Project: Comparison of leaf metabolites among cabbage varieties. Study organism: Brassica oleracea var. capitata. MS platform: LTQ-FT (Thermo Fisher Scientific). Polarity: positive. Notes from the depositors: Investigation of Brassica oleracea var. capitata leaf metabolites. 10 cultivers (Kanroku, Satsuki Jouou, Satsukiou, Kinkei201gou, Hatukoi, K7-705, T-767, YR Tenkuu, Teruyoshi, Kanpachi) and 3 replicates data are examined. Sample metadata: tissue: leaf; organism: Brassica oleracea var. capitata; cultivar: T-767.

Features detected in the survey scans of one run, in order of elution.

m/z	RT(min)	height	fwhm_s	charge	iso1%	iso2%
223.625	38.69	1.0e4	21	-	-	-
493.117	38.72	1.2e4	66	-	-	-
1134.744	38.78	8.4e3	11	-	-	-
610.211	38.78	7.4e3	33	-	-	-
380.037	38.81	1.8e4	46	-	-	-
628.194	38.85	1.0e4	39	-	-	-
223.620	38.85	7.1e3	11	-	-	-
726.346	38.88	1.9e4	9	-	-	-
478.286	38.88	1.7e4	13	-	-	-
378.017	38.88	7.6e3	22	-	-	-
377.048	38.88	6.9e3	24	-	-	-
478.278	38.91	1.5e4	9	-	-	-
1123.749	38.94	1.2e4	77	1	60	-
341.250	38.94	9.3e3	28	-	-	-
1118.795	38.97	6.3e3	7	-	-	-
539.623	39.00	1.4e4	33	-	-	-
812.418	39.00	1.0e4	15	-	-	-
726.390	39.00	7.0e3	17	-	-	-
1101.764	39.03	8.9e3	61	-	-	-
469.339	39.03	8.3e3	13	-	-	-
811.904	39.06	1.3e4	18	-	-	-
1119.767	39.15	7.2e3	27	-	-	-
778.558	39.18	9.5e3	29	-	-	-
609.235	39.18	8.4e3	80	-	-	-
254.089	39.22	5.6e3	15	-	-	-
612.289	39.28	1.1e4	64	-	-	-
520.322	39.33	1.7e4	13	-	-	-
469.347	39.33	8.7e3	20	-	-	-
382.029	39.37	2.3e4	7	-	-	-
1118.646	39.37	2.1e4	206	-	-	-
540.605	39.37	1.7e4	5	-	-	-
611.276	39.37	8.2e3	16	-	-	-
308.000	39.39	2.4e4	29	-	-	-
224.185	39.39	9.5e3	33	-	-	-
482.324	39.39	7.6e3	9	-	-	-
810.954	39.39	7.4e3	35	-	-	-
932.521	39.46	1.2e4	7	-	-	-
811.876	39.46	9.2e3	35	-	-	-
378.017	39.49	7.5e3	26	-	-	-
478.278	39.55	1.3e4	9	-	-	-
